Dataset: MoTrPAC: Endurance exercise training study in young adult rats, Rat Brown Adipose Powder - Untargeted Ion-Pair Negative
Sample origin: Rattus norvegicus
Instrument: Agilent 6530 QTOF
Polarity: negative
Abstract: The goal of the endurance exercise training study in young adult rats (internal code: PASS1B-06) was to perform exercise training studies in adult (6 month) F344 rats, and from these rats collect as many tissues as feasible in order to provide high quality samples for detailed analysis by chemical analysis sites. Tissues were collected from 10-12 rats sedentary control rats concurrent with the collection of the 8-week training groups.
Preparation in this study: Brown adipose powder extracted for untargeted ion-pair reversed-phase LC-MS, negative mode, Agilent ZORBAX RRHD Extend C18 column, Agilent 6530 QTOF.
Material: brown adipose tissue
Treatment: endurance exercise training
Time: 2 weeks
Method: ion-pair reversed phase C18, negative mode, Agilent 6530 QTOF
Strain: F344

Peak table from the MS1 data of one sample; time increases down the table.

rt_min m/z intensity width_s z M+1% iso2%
1.28 89.025 4.0e3 8 - - -
1.28 111.948 3.4e3 7 - - -
1.28 868.157 3.4e3 4 - - -
1.28 628.061 3.0e3 4 - - -
1.28 394.105 2.9e3 6 - - -
1.28 743.145 2.9e3 4 - - -
1.28 299.105 2.8e3 5 - - -
1.28 81.955 2.8e3 7 - - -
1.28 1141.267 2.6e3 4 - - -
1.28 432.130 2.4e3 6 - - -
1.30 845.176 9.6e3 4 - - -
1.30 970.191 5.7e3 4 - - -
1.30 521.033 2.9e3 6 - - -
1.31 466.123 1.2e4 7 1 20 -
1.31 1018.290 1.1e4 4 - - -
1.31 768.262 1.0e4 3 - - -
1.31 1017.273 7.8e3 3 - - -
1.31 286.061 7.6e3 6 - - -
1.31 118.052 7.5e3 9 - - -
1.31 595.147 5.7e3 4 - - -
1.31 278.981 4.2e3 4 - - -
1.31 622.185 3.3e3 4 - - -
1.31 71.015 2.4e3 5 - - -
1.33 643.248 1.0e4 4 - - -
1.33 271.004 8.9e3 6 - - -
1.33 291.044 8.0e3 4 - - -
1.33 426.130 7.9e3 4 - - -
1.33 298.115 4.3e3 5 - - -
1.33 767.244 3.8e3 4 - - -
1.33 174.089 2.9e3 4 - - -
1.33 831.256 2.3e3 4 - - -
1.35 454.135 6.3e3 5 - - -
1.35 166.030 6.1e3 4 - - -
1.35 277.059 6.1e3 4 - - -
1.35 1045.009 4.9e3 4 - - -
1.35 334.081 4.7e3 5 - - -
1.35 294.121 2.9e3 6 - - -
1.35 480.177 2.9e3 4 - - -
1.35 345.099 2.7e3 4 - - -
1.35 472.179 2.5e3 4 - - -
1.35 157.037 2.4e3 5 - - -
1.36 114.057 7.3e3 5 - - -
1.36 411.099 6.2e3 4 - - -
1.36 189.089 3.6e3 5 - - -
1.36 283.114 3.5e3 4 - - -
1.36 119.036 2.9e3 9 - - -
1.38 98.008 6.3e3 4 - - -
1.38 313.130 4.0e3 4 - - -
1.38 395.107 2.3e3 4 - - -
1.40 173.094 1.1e4 4 - - -
1.40 59.015 1.1e4 16 - - -
1.40 168.044 1.0e4 16 - - -
1.40 307.074 5.1e3 6 - - -
1.40 735.231 3.6e3 4 - - -
1.41 299.139 1.2e4 6 - - -
1.41 464.098 9.8e3 5 - - -
1.41 281.032 8.7e3 5 - - -
1.41 121.089 8.2e3 8 - - -
1.41 359.158 6.6e3 4 - - -
1.41 693.184 4.8e3 3 - - -
1.41 214.182 4.7e3 12 - - -
1.41 103.041 4.0e3 5 - - -
1.41 647.166 3.7e3 7 - - -
1.41 448.094 3.5e3 4 - - -
1.41 211.003 3.3e3 5 - - -
1.41 351.092 3.2e3 8 - - -
1.41 333.121 3.0e3 5 - - -
1.41 510.119 3.0e3 4 - - -
1.41 295.048 3.0e3 6 - - -
1.41 506.144 2.6e3 5 - - -
1.41 432.091 2.4e3 8 - - -
1.41 245.078 2.2e3 5 - - -
1.43 99.010 7.3e3 11 - - -
1.43 314.029 7.1e3 16 - - -
1.43 112.989 6.5e3 11 - - -
1.43 349.093 6.1e3 8 - - -
1.43 406.150 5.8e3 5 1 27 -
1.43 611.142 5.2e3 11 1 27 19
1.43 111.009 4.7e3 8 - - -
1.43 346.057 4.3e3 12 - - -
1.43 355.060 3.9e3 12 - - -
1.43 430.091 3.8e3 7 - - -
1.43 287.009 3.5e3 19 - - -
1.43 474.139 3.4e3 4 - - -
1.43 788.183 3.2e3 4 - - -
1.43 768.118 3.2e3 5 - - -
1.43 191.020 3.2e3 4 - - -
1.43 260.150 3.1e3 7 - - -
1.43 308.099 2.7e3 10 - - -
1.43 289.071 2.6e3 8 - - -
1.43 488.152 2.4e3 8 - - -
1.43 470.178 2.2e3 9 - - -
1.43 332.040 2.2e3 16 - - -
1.45 296.136 6.9e3 10 - - -
1.45 142.999 6.1e3 11 - - -
1.45 412.118 4.6e3 8 - - -
1.45 388.177 3.5e3 6 - - -
1.45 431.095 3.1e3 10 - - -
1.45 313.011 3.0e3 12 - - -
1.45 436.059 2.7e3 11 - - -
1.45 57.036 2.6e3 9 - - -
1.45 294.029 2.3e3 13 - - -
1.45 452.074 2.2e3 8 - - -
1.46 255.133 9.2e3 8 - - -
1.46 198.075 9.0e3 11 1 16 -
1.46 331.119 6.8e3 8 - - -
1.46 226.084 6.1e3 6 - - -
1.46 343.163 4.3e3 6 - - -
1.46 413.124 3.8e3 9 1 36 -
1.46 418.137 3.7e3 8 1 46 -
1.46 494.120 3.1e3 8 - - -
1.46 336.136 2.4e3 8 - - -
1.46 290.086 2.2e3 8 - - -
1.46 145.014 2.2e3 9 - - -
1.48 274.061 9.5e3 11 - - -
1.48 292.034 5.4e3 12 - - -
1.48 129.020 4.9e3 13 - - -
1.48 374.037 4.0e3 12 - - -
1.48 361.078 3.8e3 11 - - -
1.48 232.013 3.5e3 11 - - -
1.48 438.068 3.5e3 9 - - -
1.48 377.043 3.1e3 12 - - -
1.48 442.073 3.0e3 11 1 39 -
1.48 456.039 2.6e3 11 1 37 -
1.48 495.125 2.4e3 8 - - -
1.48 459.048 2.2e3 10 - - -
1.48 376.034 2.2e3 11 - - -
1.50 356.065 6.0e3 9 - - -
1.51 130.945 4.7e3 9 - - -
1.53 454.033 2.6e3 13 - - -
1.58 486.078 3.5e3 16 - - -
1.58 649.079 2.6e3 12 - - -
1.58 810.160 2.5e3 14 - - -
1.58 405.081 2.4e3 16 - - -
1.58 790.097 2.4e3 13 - - -
1.60 222.015 6.2e3 19 - - -
1.60 627.098 4.3e3 16 - - -
1.60 318.983 3.4e3 10 - - -
1.60 669.144 2.4e3 14 - - -
1.61 605.116 4.6e3 8 1 24 -
1.61 298.001 4.1e3 15 - - -
1.61 320.075 3.9e3 17 - - -
1.61 255.953 3.7e3 10 - - -
1.61 241.961 2.7e3 7 - - -
1.61 643.067 2.3e3 14 - - -
1.63 444.032 8.7e3 6 - - -
1.63 281.031 8.6e3 9 - - -
1.63 466.013 5.6e3 8 - - -
1.63 337.956 4.4e3 11 1 27 49
1.63 460.002 3.7e3 11 - - -
1.63 239.938 3.4e3 10 - - -
1.63 607.032 3.2e3 6 - - -
1.63 477.972 3.2e3 15 1 39 -
1.63 623.001 2.7e3 7 - - -
1.63 601.019 2.5e3 6 - - -
1.63 748.052 2.2e3 5 - - -
1.65 383.098 4.3e3 7 - - -
1.65 385.016 3.6e3 10 - - -
1.65 542.000 2.5e3 9 - - -
1.65 585.050 2.4e3 8 - - -
1.65 764.020 2.3e3 8 - - -
1.66 319.984 9.7e3 13 - - -
1.66 400.983 5.9e3 10 - - -
1.66 379.000 4.0e3 10 - - -
1.66 333.121 3.6e3 8 - - -
1.66 422.965 3.2e3 9 - - -
1.66 474.140 3.0e3 7 - - -
1.66 419.959 2.8e3 10 - - -
1.66 413.942 2.3e3 12 - - -
1.68 410.939 2.8e3 13 1 44 -
1.68 481.986 2.2e3 11 - - -
1.70 401.986 4.9e3 11 - - -
1.70 326.002 4.5e3 17 - - -
1.70 395.971 2.6e3 12 - - -
1.70 501.962 2.5e3 29 - - -
1.71 269.010 2.5e3 12 - - -
1.73 243.062 4.6e3 8 - - -
1.73 193.023 3.0e3 7 - - -
1.73 195.998 2.7e3 5 - - -
1.73 245.031 2.4e3 7 - - -
1.75 311.046 5.9e3 9 - - -
1.75 282.053 4.4e3 6 - - -
1.75 393.050 3.8e3 10 - - -
1.75 179.056 2.2e3 12 - - -
1.76 211.002 5.2e3 10 - - -
1.76 312.050 4.6e3 10 - - -
1.76 409.015 2.9e3 8 - - -
1.76 573.018 2.9e3 9 1 52 -
1.78 481.992 4.5e3 22 - - -
1.78 491.016 3.9e3 7 - - -
1.78 482.080 2.7e3 8 - - -
1.78 647.997 2.4e3 13 - - -
1.78 581.975 2.3e3 13 - - -
1.80 395.062 1.1e4 8 1 22 11
1.80 295.041 4.5e3 9 - - -
1.80 401.079 4.2e3 7 - - -
1.80 570.015 4.2e3 8 - - -
1.80 497.036 4.0e3 8 - - -
1.80 577.041 3.9e3 9 1 39 58
1.80 566.094 3.7e3 8 - - -
